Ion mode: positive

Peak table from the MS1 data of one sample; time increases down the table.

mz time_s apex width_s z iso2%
906.551 845 3.2e4 13 - -
802.804 845 2.6e4 8 - -
539.286 845 2.6e4 13 - -
748.721 846 1.9e5 12 1 -
619.606 846 1.6e5 8 1 -
369.347 846 9.8e4 8 - -
341.307 846 9.7e4 10 1 -
496.494 846 8.0e4 8 1 -
367.325 846 7.7e4 8 - -
760.722 846 6.3e4 8 1 -
545.533 846 5.4e4 13 - -
564.538 846 4.9e4 22 - -
237.113 846 4.8e4 7 - -
547.549 846 4.7e4 7 - -
777.622 846 4.6e4 7 - -
713.555 846 4.5e4 8 1 -
766.809 846 4.4e4 8 - -
688.671 846 4.3e4 13 - -
824.783 846 4.0e4 12 1 -
813.654 846 3.7e4 13 1 -
763.606 846 3.4e4 7 - -
327.307 846 3.2e4 10 - -
407.369 846 3.1e4 7 - -
599.559 846 2.8e4 8 - -
812.659 846 2.8e4 12 - -
609.488 846 2.8e4 17 - -
699.543 846 2.6e4 18 - -
425.401 846 2.6e4 32 - -
967.800 848 1.8e5 10 1 -
692.693 848 9.7e4 10 1 -
624.632 848 9.4e4 10 1 -
656.708 848 6.9e4 8 - -
395.367 848 6.3e4 32 1 -
871.767 848 5.2e4 10 1 -
545.578 848 4.5e4 12 - -
656.742 848 4.5e4 7 - -
568.560 848 4.4e4 24 - -
650.515 848 3.9e4 15 - -
1229.930 848 3.6e4 8 1 -
672.634 848 3.5e4 30 - -
522.564 848 3.4e4 17 - -
659.506 848 2.4e4 7 - -
521.565 848 2.4e4 12 - -
690.679 850 1.4e5 17 1 -
739.702 850 8.0e4 15 - -
630.655 850 4.5e4 12 - -
559.525 850 3.7e4 7 - -
672.667 850 3.4e4 15 1 -
667.617 850 2.9e4 7 - -
503.507 850 2.8e4 18 - -
645.617 850 2.7e4 10 - -
780.862 851 1.9e5 7 1 -
838.801 851 1.8e5 8 1 20
722.705 851 1.4e5 22 1 -
623.503 851 1.1e5 20 1 -
802.730 851 1.1e5 10 1 24
660.774 851 1.0e5 7 - -
548.578 851 6.1e4 7 - -
774.738 851 4.3e4 12 - -
701.678 851 3.8e4 8 - -
533.530 851 3.7e4 40 - -
486.506 851 3.6e4 7 - -
782.620 851 3.4e4 8 - -
842.835 851 3.4e4 8 - -
954.760 851 3.1e4 7 - -
866.752 851 2.6e4 10 1 -
789.719 851 2.5e4 17 - -
670.621 851 2.5e4 7 - -
572.579 851 2.4e4 13 - -
523.538 853 9.2e4 13 - -
1243.946 853 9.0e4 12 1 39
523.568 853 6.1e4 12 - -
559.595 853 5.7e4 10 - -
1180.015 853 5.1e4 10 1 39
982.812 853 3.2e4 15 - -
873.781 853 3.0e4 25 - -
981.818 853 3.0e4 22 - -
591.501 853 2.9e4 15 - -
595.562 853 2.5e4 10 - -
607.604 853 2.5e4 8 - -
729.699 853 2.3e4 13 - -
680.889 855 1.4e5 7 - -
638.648 855 1.2e5 8 1 -
637.517 855 9.9e4 24 1 -
562.595 855 9.2e4 10 1 -
662.755 855 5.7e4 7 - -
165.092 855 5.0e4 36 - -
396.422 855 4.4e4 15 - -
560.593 855 3.6e4 8 - -
564.579 855 3.3e4 7 - -
515.532 855 2.9e4 7 - -
284.296 855 2.9e4 8 - -
805.713 855 2.6e4 53 - -
892.757 855 2.5e4 10 - -
534.588 855 2.4e4 15 - -
680.802 856 1.4e5 8 1 -
794.841 856 1.2e5 8 1 -
794.879 856 7.0e4 8 - -
793.710 856 6.8e4 12 1 -
561.491 856 6.5e4 19 1 -
536.532 856 6.2e4 17 - -
702.679 856 5.9e4 12 1 -
784.743 856 5.3e4 19 - -
1189.890 856 5.1e4 12 1 38
765.719 856 4.4e4 14 - -
734.737 856 3.8e4 8 - -
1048.800 856 2.4e4 8 - -
681.645 856 2.4e4 7 - -
686.681 858 1.3e5 19 1 -
852.817 858 1.2e5 12 1 23
816.745 858 1.0e5 12 1 -
833.741 858 7.2e4 14 1 -
753.716 858 5.4e4 12 - -
765.642 858 5.4e4 20 1 -
401.292 858 5.3e4 15 - -
383.281 858 4.6e4 17 - -
908.788 858 4.1e4 12 1 -
736.725 858 3.5e4 22 - -
464.522 858 3.3e4 20 - -
735.720 858 3.2e4 10 - -
815.732 858 3.2e4 7 - -
612.610 858 3.2e4 8 1 -
594.573 858 3.0e4 17 - -
297.245 858 2.9e4 71 - -
600.512 858 2.8e4 34 - -
606.563 858 2.6e4 7 - -
715.704 860 1.3e5 19 1 -
807.726 860 6.5e4 22 1 -
754.722 860 5.3e4 17 - -
573.564 860 4.8e4 27 1 -
679.654 860 4.7e4 10 - -
819.781 860 3.9e4 12 - -
293.249 860 3.7e4 24 - -
547.548 861 1.7e5 10 - -
647.638 861 1.7e5 9 1 -
539.498 861 1.4e5 15 1 -
548.547 861 1.3e5 14 - -
809.742 861 1.2e5 10 1 -
593.517 861 1.1e5 17 1 19
759.731 861 8.3e4 12 - -
537.555 861 7.5e4 14 - -
496.491 861 6.3e4 10 - -
395.363 861 6.1e4 7 - -
500.522 861 5.8e4 10 - -
791.733 861 5.2e4 14 - -
792.741 861 4.6e4 10 - -
423.394 861 4.2e4 32 - -
649.607 861 3.2e4 7 - -
918.776 861 3.0e4 8 - -
580.568 861 2.9e4 22 - -
577.592 861 2.9e4 8 - -
689.591 861 2.8e4 10 - -
757.746 861 2.7e4 8 - -
625.517 861 2.7e4 19 - -
397.384 863 1.7e5 12 1 -
710.687 863 1.3e5 9 1 -
641.554 863 1.2e5 12 1 18
528.463 863 1.2e5 9 1 -
738.739 863 1.1e5 12 1 -
829.712 863 6.0e4 17 1 -
529.548 863 5.9e4 10 - -
999.735 863 5.4e4 9 1 -
599.507 863 4.7e4 46 - -
673.651 863 4.1e4 12 - -
663.633 863 4.0e4 9 1 -
279.233 863 3.5e4 81 - -
874.772 863 3.3e4 7 1 -
800.762 863 3.0e4 31 - -
637.612 863 2.5e4 14 - -
785.743 865 1.2e5 12 1 -
750.733 865 1.2e5 14 - -
537.529 865 6.8e4 20 - -
827.789 865 5.5e4 10 1 -
830.760 865 4.3e4 12 1 -
536.440 865 4.3e4 9 - -
880.724 865 3.6e4 14 - -
799.755 865 3.3e4 12 - -
721.732 865 2.8e4 7 - -
700.702 865 2.7e4 17 - -
444.378 865 2.6e4 7 - -
1000.874 865 2.6e4 9 1 83
537.445 865 2.5e4 7 - -
729.715 866 1.7e5 10 1 26
491.521 866 1.4e5 9 1 -
688.808 866 8.8e4 7 - -
764.760 866 8.7e4 10 1 -
714.716 866 8.2e4 19 - -
779.695 866 7.6e4 10 1 -
790.772 866 7.4e4 15 - -
835.758 866 7.3e4 26 1 -
601.522 866 6.9e4 34 1 -
728.695 866 6.5e4 10 - -
718.713 866 6.0e4 20 1 -
524.521 866 5.5e4 9 - -
292.301 866 5.4e4 7 - -
739.575 866 4.7e4 24 1 -
1010.848 866 4.2e4 17 1 -
1009.848 866 3.5e4 31 - -
818.755 866 3.4e4 20 - -
894.782 866 3.4e4 20 1 -
493.464 866 3.4e4 24 - -
847.757 866 3.4e4 15 1 -
866.830 866 3.4e4 17 1 -
771.735 866 3.3e4 15 - -
658.689 866 3.2e4 7 - -
844.728 866 3.1e4 9 - -
890.806 866 3.0e4 43 - -
335.260 866 2.9e4 20 - -
329.270 866 2.9e4 32 - -
453.433 866 2.6e4 32 - -
920.791 866 2.6e4 22 - -
936.848 866 2.4e4 10 - -
775.755 868 8.9e4 19 - -
1217.922 868 5.5e4 10 1 43
954.793 868 5.2e4 19 1 -
747.727 868 3.7e4 7 - -
847.813 868 3.4e4 15 - -
1208.047 868 3.3e4 9 1 -
822.528 868 3.1e4 25 - -
636.636 868 3.1e4 27 - -
737.725 868 2.9e4 31 - -
633.630 868 2.8e4 12 - -
960.842 868 2.6e4 20 - -
514.538 868 2.5e4 9 - -
311.260 868 2.4e4 53 - -
755.731 870 1.7e5 12 1 -
821.743 870 1.6e5 14 1 -
811.757 870 1.1e5 14 1 -
793.748 870 9.2e4 15 - -
819.631 870 4.3e4 9 - -
774.745 870 4.0e4 7 - -
980.814 870 2.7e4 7 - -
887.805 870 2.7e4 15 - -
734.748 872 1.3e5 14 1 32
778.767 872 1.1e5 19 1 -
773.753 872 8.2e4 20 - -
544.494 872 7.9e4 9 1 -
760.758 872 6.5e4 31 - -
549.491 872 5.3e4 31 1 -
561.563 872 4.6e4 12 - -
717.714 872 4.2e4 22 - -
881.726 872 3.4e4 14 - -
875.788 872 2.7e4 34 - -
507.480 873 1.4e5 27 1 -
793.675 873 1.0e5 15 1 24
590.627 873 5.7e4 10 - -
861.775 873 5.4e4 17 1 -
822.788 873 5.2e4 34 - -
843.764 873 3.0e4 7 - -
888.803 873 2.6e4 17 - -
1023.864 875 1.8e5 10 1 30
732.727 875 1.3e5 10 1 -
762.746 875 9.6e4 14 - -
665.661 875 6.5e4 9 - -
509.495 875 5.4e4 31 1 -
728.732 875 4.1e4 12 - -
1028.908 875 3.8e4 17 1 -
870.782 875 2.8e4 9 - -
749.639 875 2.6e4 7 - -
271.231 875 2.4e4 26 - -
803.789 877 1.6e5 14 1 32
783.733 877 6.2e4 9 - -
717.622 877 4.8e4 10 1 -
825.768 877 4.2e4 32 1 -
963.878 877 3.1e4 22 1 -
879.806 877 3.1e4 17 1 -
922.822 877 3.0e4 24 1 -
859.762 877 2.9e4 48 - -
543.565 877 2.7e4 15 - -
871.790 877 2.5e4 7 - -
840.782 877 2.4e4 7 - -
675.669 878 1.3e5 9 1 -
563.506 878 1.0e5 34 1 -
487.490 878 9.4e4 10 1 -
837.773 878 8.4e4 14 1 -
809.739 878 7.9e4 14 - -
751.737 878 7.7e4 12 - -
649.724 878 6.7e4 7 - -
505.500 878 6.0e4 10 - -
423.390 878 5.7e4 7 - -
667.661 878 5.2e4 9 - -
819.765 878 5.0e4 27 1 -
363.292 878 4.7e4 24 - -
689.645 878 4.6e4 9 1 -
647.673 878 4.3e4 7 1 -
265.254 878 4.2e4 15 - -
769.825 878 4.0e4 9 - -
367.336 878 3.4e4 63 - -
727.721 878 3.0e4 10 - -
605.626 878 2.9e4 10 - -
533.495 878 2.7e4 37 - -
695.674 878 2.3e4 19 - -
691.663 880 5.9e4 10 1 -
863.788 880 5.3e4 37 1 -
766.764 880 4.2e4 29 - -
693.678 880 3.2e4 7 - -
918.836 880 3.1e4 26 - -
670.650 880 2.7e4 17 - -
364.297 880 2.3e4 15 - -
575.579 882 1.9e5 9 1 27
523.510 882 1.1e5 31 - -
801.808 882 9.9e4 10 1 -
813.774 882 7.9e4 14 1 -
558.575 882 6.0e4 9 1 -
792.787 882 5.3e4 19 1 -
705.728 882 4.2e4 7 - -
528.553 882 3.9e4 12 - -
748.760 882 3.6e4 24 - -
852.793 882 3.3e4 27 - -
845.781 882 2.9e4 14 - -
1038.883 882 2.8e4 10 - -
925.735 882 2.5e4 17 1 -
689.516 882 2.3e4 32 - -
742.748 884 1.5e5 10 - -
807.727 884 1.3e5 14 1 -
337.276 884 5.2e4 63 - -
855.820 884 3.5e4 14 1 -
798.770 884 3.1e4 10 - -
757.749 885 1.9e5 14 1 26
982.826 885 1.2e5 14 1 29
849.775 885 8.9e4 17 1 42
775.770 885 6.7e4 15 - -
818.803 885 4.7e4 27 - -
698.721 885 4.7e4 9 - -
1008.844 885 3.7e4 19 - -
567.528 885 2.8e4 25 - -
557.578 885 2.4e4 10 - -
285.244 887 1.9e5 37 1 -
896.776 887 1.1e5 9 1 -
768.764 887 7.6e4 12 - -
473.438 887 6.6e4 9 - -
821.779 887 6.1e4 17 - -
519.553 887 5.8e4 9 - -
839.787 887 5.3e4 27 1 -
547.512 887 4.3e4 36 - -
824.772 887 3.1e4 7 - -
641.591 887 2.8e4 7 - -
870.762 887 2.8e4 12 - -
871.767 887 2.5e4 9 - -
846.788 887 2.5e4 10 - -
827.823 887 2.5e4 7 - -
663.669 889 1.6e5 10 1 16
762.775 889 1.0e5 10 1 28
1194.032 889 5.9e4 10 1 43
619.642 889 5.3e4 10 1 -
693.714 889 5.0e4 20 - -
682.650 889 2.9e4 36 - -
435.253 889 2.7e4 41 - -
1035.926 889 2.6e4 14 - -
801.717 889 2.4e4 12 - -
604.643 890 1.9e5 10 1 -
565.522 890 1.6e5 36 1 -
806.800 890 1.6e5 10 1 23
801.776 890 8.8e4 10 1 -
815.822 890 6.2e4 7 - -
665.628 890 3.4e4 9 - -
997.848 890 3.0e4 22 1 -
866.808 890 2.9e4 49 - -
691.648 890 2.6e4 7 - -
917.832 890 2.6e4 15 - -
612.579 890 2.6e4 43 - -
1056.938 890 2.4e4 19 - -
946.867 890 2.4e4 27 - -
701.720 890 2.4e4 9 - -
780.780 892 9.1e4 12 1 28
795.798 892 7.1e4 19 - -
694.714 892 6.7e4 14 - -
216.064 892 5.8e4 12 - -
423.365 892 5.3e4 10 - -
809.779 892 5.2e4 15 1 -
1051.900 892 3.3e4 24 1 82
906.824 892 3.1e4 27 - -
907.832 892 3.0e4 14 - -
893.846 892 2.9e4 10 - -
905.809 892 2.8e4 42 - -
889.805 892 2.8e4 51 - -
198.053 892 2.7e4 32 - -
991.909 892 2.7e4 14 1 -
920.777 892 2.6e4 8 1 -
1107.962 892 2.4e4 8 - -
789.779 894 1.5e5 12 1 25
756.763 894 6.5e4 10 - -
572.528 894 5.3e4 8 1 -
701.685 894 4.7e4 10 - -
279.270 894 3.2e4 37 - -
848.803 894 3.1e4 24 - -
670.655 894 2.4e4 15 - -
831.821 895 1.5e5 12 1 33
730.748 895 1.3e5 10 1 -
603.538 895 1.2e5 32 1 -
537.524 895 8.4e4 29 - -
487.490 895 4.8e4 10 1 -
593.548 895 4.6e4 27 - -
556.585 895 3.7e4 8 - -
847.795 895 3.3e4 29 - -
407.427 895 3.2e4 7 - -
881.815 895 2.6e4 8 - -
846.762 895 2.5e4 10 - -
857.837 897 1.7e5 10 1 -
595.533 897 1.3e5 10 1 -
